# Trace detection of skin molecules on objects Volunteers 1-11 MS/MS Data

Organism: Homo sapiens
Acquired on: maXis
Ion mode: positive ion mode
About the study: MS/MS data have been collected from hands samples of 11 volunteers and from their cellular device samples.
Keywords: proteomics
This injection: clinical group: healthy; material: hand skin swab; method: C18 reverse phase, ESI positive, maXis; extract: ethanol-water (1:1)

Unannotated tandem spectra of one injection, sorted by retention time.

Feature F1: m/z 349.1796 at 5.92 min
252.160	392
267.232	320
289.150	352
290.162	376
304.140	464
305.168	352
312.244	376
318.137	512
328.176	368
346.912	328
347.122	384
347.217	352
347.279	431
349.182	999

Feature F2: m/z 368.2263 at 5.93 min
91.055	270
145.996	342
171.138	296
185.027	598
186.029	302
191.872	296
193.119	375
235.201	329
263.083	309
327.193	999
345.207	690
346.207	342
347.209	414
357.197	302

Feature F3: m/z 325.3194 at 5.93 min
151.144	181
179.051	230
193.127	212
226.954	190
233.031	199
250.130	203
251.065	195
279.231	208
314.176	243
316.168	186
317.152	225
323.227	186
323.684	212
325.317	999

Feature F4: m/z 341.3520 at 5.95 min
97.102	300
111.119	310
121.103	247
135.070	205
183.141	200
237.225	237
239.827	195
259.102	195
282.283	273
296.296	999
297.297	458
310.139	373
323.191	205
341.349	731

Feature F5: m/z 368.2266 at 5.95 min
118.084	404
129.068	411
153.119	360
195.136	360
225.157	367
228.166	404
246.232	360
327.200	830
328.194	558
329.206	507
345.210	999
353.127	404
366.234	367
368.231	382

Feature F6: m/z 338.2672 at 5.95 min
193.188	865
194.162	999
205.124	711
211.121	788
219.045	692
233.044	807
262.136	903
265.132	826
269.144	749
275.151	788
278.211	730
296.293	749
296.335	788
319.291	826

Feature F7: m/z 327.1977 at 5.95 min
112.110	555
152.063	716
165.077	716
170.154	604
185.025	506
195.117	518
289.163	999
292.302	678
296.297	531
304.671	592
310.318	555
325.161	716
325.262	592
325.319	802

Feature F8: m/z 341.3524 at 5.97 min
105.038	350
148.109	341
153.164	366
197.095	425
231.126	366
259.210	383
296.294	866
297.296	366
298.304	400
317.092	391
332.177	375
332.663	433
339.335	366
341.354	999

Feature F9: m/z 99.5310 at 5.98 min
88.024	999
97.025	495
98.011	159

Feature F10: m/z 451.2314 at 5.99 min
167.104	93
186.100	95
217.107	117
239.879	95
265.184	92
289.189	105
351.242	95
385.178	160
406.162	93
415.376	99
428.177	132
433.300	99
444.709	111
451.228	999

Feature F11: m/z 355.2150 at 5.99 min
107.071	999
113.096	300
124.127	306
149.093	283
167.147	312
205.036	358
257.153	439
263.261	300
275.252	468
313.186	519
313.285	283
333.273	283
338.334	347
338.368	312

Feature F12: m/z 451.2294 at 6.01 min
141.092	114
161.094	114
171.110	119
261.177	121
331.217	114
351.387	124
372.165	149
385.192	126
385.363	119
407.747	126
435.306	124
449.256	129
449.332	149
451.232	999

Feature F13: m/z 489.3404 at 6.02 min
126.141	215
228.118	172
365.143	260
383.151	264
387.295	200
395.230	204
401.167	345
419.176	426
422.141	176
437.186	559
442.194	457
455.218	208
486.301	222
489.335	999

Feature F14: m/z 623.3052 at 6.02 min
93.066	90
237.078	94
261.106	88
300.330	86
313.169	92
357.205	263
416.845	96
438.194	114
449.187	83
620.019	81
620.372	86
620.467	83
621.419	429
623.303	999

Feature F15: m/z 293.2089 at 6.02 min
85.105	299
95.088	324
141.120	384
168.794	51
195.801	529
201.932	410
226.942	290
236.167	290
239.064	154
276.195	384
277.217	230
291.195	299
293.212	999

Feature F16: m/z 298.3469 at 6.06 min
75.028	32
158.191	26
158.196	25
159.186	29
163.112	32
185.214	26
186.220	33
209.186	32
233.050	31
237.225	27
239.104	27
275.029	24
296.222	25
298.347	999

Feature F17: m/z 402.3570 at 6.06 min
102.091	46
140.035	115
239.249	66
283.263	999
284.265	209
297.300	60
402.358	881

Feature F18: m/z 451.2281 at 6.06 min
101.095	670
137.118	930
141.031	712
143.105	643
245.194	698
277.212	629
303.174	684
310.164	780
333.266	999
365.127	643
383.165	725
420.185	752
428.095	657
449.285	780

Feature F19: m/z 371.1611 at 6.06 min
93.066	188
161.154	180
173.001	188
191.082	279
245.036	188
247.201	184
268.266	287
269.258	217
328.216	205
337.180	225
346.211	250
362.199	254
369.237	242
371.164	999

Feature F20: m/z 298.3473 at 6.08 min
95.086	26
96.916	32
117.067	25
158.194	38
159.083	25
186.222	53
187.225	28
199.065	24
221.821	24
227.065	31
240.101	32
247.245	24
281.195	26
298.347	999

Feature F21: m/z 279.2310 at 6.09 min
84.962	725
95.084	483
123.121	999
151.142	741
162.100	483
163.150	290
183.192	531
191.181	693
195.131	725
221.120	741
222.116	612
223.180	757
273.144	822

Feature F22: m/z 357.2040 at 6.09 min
93.073	413
107.075	496
123.114	413
160.068	428
163.080	406
245.185	428
275.169	383
277.277	451
293.269	398
317.171	436
338.356	406
354.395	398
355.366	421
357.206	999

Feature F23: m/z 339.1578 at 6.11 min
98.110	92
99.077	113
142.935	182
193.119	85
249.059	142
277.088	106
296.287	92
299.173	118
307.675	123
316.150	139
317.184	113
337.208	94
337.239	94
339.158	999

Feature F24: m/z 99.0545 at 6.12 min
90.530	536
99.055	999

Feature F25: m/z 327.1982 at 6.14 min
104.074	599
135.116	658
176.110	529
176.984	611
224.075	717
230.084	540
233.184	681
263.174	588
289.154	635
293.098	811
299.180	552
312.330	952
325.274	599
327.202	999

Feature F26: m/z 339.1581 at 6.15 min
95.088	68
109.065	65
111.079	69
139.061	65
234.011	73
238.026	84
270.147	74
276.156	77
299.163	96
308.157	72
317.181	72
322.316	74
331.725	73
339.157	999

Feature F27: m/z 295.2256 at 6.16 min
135.125	671
161.129	999
166.064	526
179.144	736
205.156	539
221.120	539
221.150	513
244.165	658
254.960	539
273.153	487
277.002	565
277.218	605
293.219	658
295.222	828

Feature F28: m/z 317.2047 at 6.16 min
89.058	185
120.953	185
134.984	174
150.064	238
151.095	333
219.196	217
269.079	243
269.102	243
282.000	206
293.180	211
298.727	275
301.210	164
315.352	439
317.208	999

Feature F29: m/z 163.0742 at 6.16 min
105.033	355
105.059	160
106.038	132
119.094	129
121.040	160
163.076	999

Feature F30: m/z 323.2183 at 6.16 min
129.095	325
135.139	491
145.051	300
152.120	308
163.145	316
164.071	441
177.083	308
195.140	275
283.087	366
305.172	291
320.687	316
321.203	283
321.243	325
323.219	999

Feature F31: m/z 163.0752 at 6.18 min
76.095	167
91.057	179
96.119	233
105.034	921
123.079	128
145.065	136
159.965	175
163.074	999

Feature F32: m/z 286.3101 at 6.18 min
76.038	132
123.119	65
133.098	104
167.070	138
174.110	65
176.942	145
223.204	109
268.176	104
268.309	86
269.304	122
271.223	93
272.161	73
284.128	93
286.311	999

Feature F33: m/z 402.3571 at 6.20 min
109.028	305
127.038	318
135.077	312
136.888	356
142.042	299
204.083	344
243.196	305
282.919	350
283.262	999
284.261	630
364.170	305
400.168	312
400.339	407
402.356	643

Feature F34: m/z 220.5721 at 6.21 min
90.981	651
99.079	621
106.031	575
140.158	666
150.139	606
161.099	590
162.105	666
166.983	590
203.110	923
203.158	651
209.062	999
210.064	651
216.966	590
217.104	848

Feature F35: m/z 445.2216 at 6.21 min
111.123	626
149.098	452
193.069	420
195.129	460
202.964	706
220.970	999
325.326	777
333.097	896
363.307	856
364.310	507
366.143	420
401.169	444
443.417	547
445.222	991

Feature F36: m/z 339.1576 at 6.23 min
83.053	141
142.936	303
147.043	150
163.076	222
174.068	219
184.174	147
229.087	141
230.087	144
283.177	141
295.183	177
299.156	138
322.291	141
330.715	144
339.157	999

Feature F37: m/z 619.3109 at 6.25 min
109.101	58
213.960	60
227.128	63
243.106	67
363.246	60
375.299	73
399.242	60
450.284	64
497.218	63
499.357	175
560.415	77
568.329	59
603.225	65
619.310	999

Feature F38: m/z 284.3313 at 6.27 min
125.095	44
136.948	42
168.193	39
175.071	46
177.159	48
187.108	42
238.222	46
240.227	42
243.224	41
246.232	49
249.046	42
260.117	37
268.283	43
284.331	999

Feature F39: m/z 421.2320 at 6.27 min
99.013	252
140.078	181
146.977	157
215.142	167
221.054	174
222.055	198
247.245	160
321.141	460
356.191	150
361.174	320
376.332	164
419.191	157
419.240	167
421.234	999

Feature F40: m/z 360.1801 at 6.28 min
102.093	148
105.034	296
106.047	160
141.123	139
163.074	999
164.079	281
213.114	175
241.224	148
265.006	163
299.163	133
315.182	136
319.089	145
325.171	136
327.176	160

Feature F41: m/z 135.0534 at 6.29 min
113.651	348
128.747	207
135.052	999

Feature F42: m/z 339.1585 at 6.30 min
98.094	329
116.103	355
125.102	348
142.945	256
201.161	322
294.257	348
295.247	361
297.181	309
299.164	296
301.300	289
320.245	342
324.322	283
337.240	368
339.155	999

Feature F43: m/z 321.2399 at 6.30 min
93.062	143
112.117	143
153.129	114
207.172	147
263.190	165
263.238	173
274.150	125
277.214	132
281.259	147
296.236	151
303.226	99
319.199	92
319.693	118
321.238	999

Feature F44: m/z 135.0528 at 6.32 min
115.967	367
121.088	316
135.052	999

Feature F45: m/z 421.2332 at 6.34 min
113.131	196
139.047	192
146.984	215
147.176	241
162.032	185
181.123	192
198.993	271
199.020	196
259.957	185
307.162	185
318.276	192
321.140	290
401.199	196
421.236	999

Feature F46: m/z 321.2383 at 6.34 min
159.118	285
221.120	309
223.088	254
257.140	214
263.119	246
265.214	507
283.090	309
298.087	420
308.031	293
311.174	309
312.754	420
319.153	222
319.228	301
321.238	999

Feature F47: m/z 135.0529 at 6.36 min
87.913	208
91.055	203
119.137	164
135.052	999

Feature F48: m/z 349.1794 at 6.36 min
123.079	92
135.012	92
149.124	104
166.167	111
168.141	94
177.133	90
197.089	88
247.170	96
251.100	111
272.148	123
321.324	188
341.790	106
347.246	92
349.178	999

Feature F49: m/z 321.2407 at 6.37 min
126.143	207
147.120	290
243.060	207
253.074	158
266.167	180
272.735	136
275.148	123
275.904	207
279.201	110
301.137	229
301.213	202
303.233	163
319.225	224
321.242	999

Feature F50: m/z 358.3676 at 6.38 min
107.089	102
164.073	96
216.109	114
222.969	93
240.258	98
263.216	98
288.922	100
301.142	322
319.231	102
327.334	108
339.287	98
340.355	147
343.141	114
358.370	999

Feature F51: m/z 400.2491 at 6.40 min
147.115	207
162.019	909
164.016	207
169.159	207
183.074	245
198.087	250
291.167	237
296.286	400
299.163	207
310.313	233
311.321	211
379.173	228
398.373	280
400.252	999

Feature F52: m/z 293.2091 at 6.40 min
95.090	326
111.064	148
208.114	407
241.206	222
275.089	385
277.202	289
291.205	229
293.208	999

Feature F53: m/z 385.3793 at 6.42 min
126.136	101
138.138	110
157.117	103
279.201	101
283.287	110
297.288	103
324.328	999
325.154	106
344.199	127
361.176	171
378.205	133
379.178	118
383.206	165
385.379	408

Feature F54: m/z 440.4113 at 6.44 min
165.097	190
187.040	190
199.062	212
215.069	239
263.145	198
283.261	418
313.183	216
340.316	496
340.670	239
343.159	231
378.232	186
403.233	205
404.832	194
440.414	999

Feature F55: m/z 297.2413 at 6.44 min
109.097	338
127.020	368
135.114	413
136.126	390
141.130	300
147.118	466
149.095	368
170.120	406
187.146	421
237.225	300
279.231	999
280.240	346
280.262	466
295.179	390

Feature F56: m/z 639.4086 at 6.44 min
121.106	66
125.091	68
170.086	71
184.075	231
186.079	73
352.219	74
386.219	71
553.302	104
561.387	94
619.417	79
637.389	110
637.401	84
637.455	68
639.409	999

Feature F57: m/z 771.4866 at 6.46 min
181.125	52
221.164	57
243.114	77
274.028	56
333.153	58
398.367	52
448.248	64
449.374	63
730.584	52
761.031	54
768.401	54
769.458	62
769.540	54
771.486	999

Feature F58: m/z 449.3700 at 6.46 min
137.142	182
244.146	166
254.144	166
295.193	189
324.325	426
337.231	182
339.261	185
381.248	160
391.362	345
392.370	329
429.252	166
447.225	166
447.268	241
449.373	999

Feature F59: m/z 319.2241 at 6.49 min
143.884	102
169.084	112
191.173	95
215.189	100
229.186	102
258.138	140
287.183	95
295.121	110
299.225	217
301.217	87
309.971	135
313.208	65
317.294	95
319.224	999

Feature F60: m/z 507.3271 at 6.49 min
127.040	52
145.017	45
203.135	43
205.164	43
229.071	46
324.323	117
325.326	52
403.217	51
456.220	42
475.242	46
496.321	45
505.319	46
505.536	43
507.326	999

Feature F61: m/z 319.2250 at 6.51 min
155.169	146
170.206	155
171.175	107
173.100	116
209.082	137
229.186	161
234.169	168
239.125	116
251.942	140
264.877	131
265.013	161
266.998	113
281.208	146
319.224	999

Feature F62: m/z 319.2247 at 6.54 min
97.098	125
109.107	133
111.910	108
151.059	130
191.063	118
204.020	115
213.148	103
229.261	125
245.067	113
252.138	101
259.178	101
304.251	108
317.244	101
319.224	999

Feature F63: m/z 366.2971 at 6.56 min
139.072	75
175.901	75
193.208	69
203.087	73
225.076	59
235.220	64
242.173	91
248.134	91
265.120	64
317.198	72
324.330	151
344.169	59
362.153	64
366.298	999

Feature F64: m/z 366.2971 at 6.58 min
173.952	124
183.098	136
231.072	139
240.061	166
243.193	151
266.849	145
276.797	145
309.278	157
324.330	386
333.215	139
351.279	136
356.194	154
364.162	130
366.298	999

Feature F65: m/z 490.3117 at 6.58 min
89.067	66
102.066	95
219.198	71
221.146	76
243.152	70
285.097	70
371.198	64
371.237	83
396.230	64
480.315	69
487.356	80
487.842	109
488.345	64
490.311	999

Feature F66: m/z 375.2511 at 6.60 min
115.057	60
171.078	75
201.068	96
207.091	74
255.217	63
259.037	63
261.190	73
290.140	69
344.177	67
352.689	89
360.188	81
372.713	75
373.358	70
375.253	999

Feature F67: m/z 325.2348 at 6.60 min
142.124	280
166.095	184
184.200	184
186.224	219
214.163	184
231.208	188
260.310	197
261.071	184
283.253	193
287.223	210
289.172	298
323.216	210
323.249	482
325.236	999

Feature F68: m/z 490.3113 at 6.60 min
144.074	166
164.099	99
197.153	91
210.116	108
313.218	88
324.204	96
350.195	96
354.215	86
375.263	86
444.344	86
465.120	86
487.340	96
487.802	91
490.312	999

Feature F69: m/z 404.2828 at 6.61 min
111.119	151
125.137	124
127.033	122
133.087	348
140.000	134
140.038	999
177.122	170
181.040	124
379.188	126
381.196	122
401.265	148
402.258	865
402.758	722
404.284	175

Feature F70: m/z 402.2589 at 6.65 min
85.101	97
127.112	101
133.087	92
140.037	242
163.030	101
190.126	126
257.133	108
266.270	84
271.918	86
282.243	84
283.276	88
337.238	82
400.382	95
402.258	999

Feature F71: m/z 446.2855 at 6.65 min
95.082	89
102.069	79
107.088	57
155.030	66
195.122	73
219.116	60
303.187	67
328.180	77
341.227	59
356.216	67
360.754	69
380.261	69
435.796	71
446.287	999

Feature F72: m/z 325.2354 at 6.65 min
95.084	287
137.130	229
147.113	184
183.152	188
186.225	224
223.741	224
250.177	179
252.119	206
266.264	233
282.276	197
283.330	220
310.268	184
310.308	188
325.231	999

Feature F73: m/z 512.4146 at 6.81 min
89.059	226
133.086	204
139.081	115
257.250	133
297.177	124
301.282	122
327.213	235
347.702	127
395.254	129
397.268	166
475.306	122
495.383	293
509.325	127
512.415	999

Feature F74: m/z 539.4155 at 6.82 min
89.058	269
113.136	211
133.086	999
134.087	197
177.113	236
221.154	272
270.278	369
301.273	358
310.198	261
371.233	358
426.269	197
473.344	229
508.011	190
539.415	691

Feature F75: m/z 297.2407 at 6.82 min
85.103	40
97.104	62
98.970	37
99.079	35
187.146	37
199.177	38
225.187	35
240.132	40
241.159	34
263.235	73
264.158	47
265.148	42
268.312	39
297.240	999

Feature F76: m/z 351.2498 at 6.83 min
191.170	122
192.111	99
194.110	99
219.210	117
221.042	104
257.104	122
261.058	104
271.069	101
309.215	99
329.294	104
344.856	155
349.209	117
349.313	107
351.250	999

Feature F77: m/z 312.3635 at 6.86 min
93.080	47
95.080	49
125.135	58
158.106	39
165.117	60
192.926	52
230.162	60
243.174	39
277.187	45
288.938	46
293.244	34
299.972	51
310.304	37
312.362	999

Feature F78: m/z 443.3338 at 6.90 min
95.087	135
131.091	137
144.101	140
178.990	140
211.222	148
296.201	129
334.247	140
358.209	137
382.215	145
409.286	148
422.296	132
424.129	150
441.313	153
443.334	999

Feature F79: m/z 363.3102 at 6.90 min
89.057	999
195.124	810
196.130	444
209.077	477
215.227	555
226.161	511
239.230	500
297.175	555
297.240	566
315.189	466
322.275	455
342.953	577
361.230	610
361.365	743

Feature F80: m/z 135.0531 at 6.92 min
115.961	127
117.073	45
126.042	169
135.053	999

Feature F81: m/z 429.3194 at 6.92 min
109.105	117
135.097	136
156.035	168
158.091	109
230.030	124
248.240	111
285.240	117
324.324	140
326.708	121
347.314	184
395.368	149
413.287	130
427.206	417
429.320	999

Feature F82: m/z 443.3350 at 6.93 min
119.083	132
211.141	144
234.108	118
235.168	144
281.175	116
292.217	130
311.294	297
312.315	116
320.166	116
333.211	116
334.047	116
343.229	118
351.216	130
443.334	999

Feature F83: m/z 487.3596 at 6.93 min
157.092	171
173.098	154
178.158	130
189.160	207
199.068	136
217.031	136
298.166	127
313.197	207
355.234	148
368.235	154
385.266	189
399.316	171
418.327	145
487.363	999

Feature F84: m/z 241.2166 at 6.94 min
99.121	339
115.074	321
125.102	345
129.093	345
139.145	315
149.134	339
153.131	327
185.084	339
196.119	315
205.198	624
208.117	315
214.128	321
223.205	999
224.199	363

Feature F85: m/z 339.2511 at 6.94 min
107.080	189
109.105	369
161.094	210
197.081	210
298.221	189
298.334	197
327.233	201
329.248	239
330.208	210
337.089	197
337.188	227
337.217	210
337.246	201
339.248	999

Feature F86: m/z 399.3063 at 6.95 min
117.116	188
123.123	201
156.094	205
174.078	209
189.110	197
193.083	192
281.195	192
285.171	229
300.082	188
317.177	184
374.243	229
381.391	184
384.294	225
399.308	999

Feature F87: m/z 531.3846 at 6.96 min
117.071	84
167.142	93
228.133	83
237.143	80
305.161	77
319.903	89
320.220	75
344.705	87
371.206	83
461.285	84
467.306	77
524.282	111
529.349	89
531.384	999

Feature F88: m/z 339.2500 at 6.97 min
91.057	138
95.084	107
99.117	102
203.039	126
213.172	109
288.688	129
293.194	112
307.176	114
309.163	104
317.184	107
321.349	131
337.225	107
337.242	119
339.252	999

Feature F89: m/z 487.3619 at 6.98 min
93.072	106
139.098	98
159.116	98
219.054	108
232.128	102
233.077	110
283.846	150
319.195	100
358.699	112
408.365	114
427.188	118
440.203	110
485.315	144
487.360	999

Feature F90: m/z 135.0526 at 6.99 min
83.099	131
95.051	140
105.077	117
107.047	223
107.062	126
108.895	49
110.884	100
115.064	131
115.965	100
117.961	97
127.051	214
135.052	999

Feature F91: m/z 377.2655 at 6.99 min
121.031	120
123.113	103
155.102	105
162.992	114
265.165	116
267.196	122
296.264	120
297.253	109
334.694	107
338.258	111
344.073	111
363.282	116
374.443	120
377.265	999
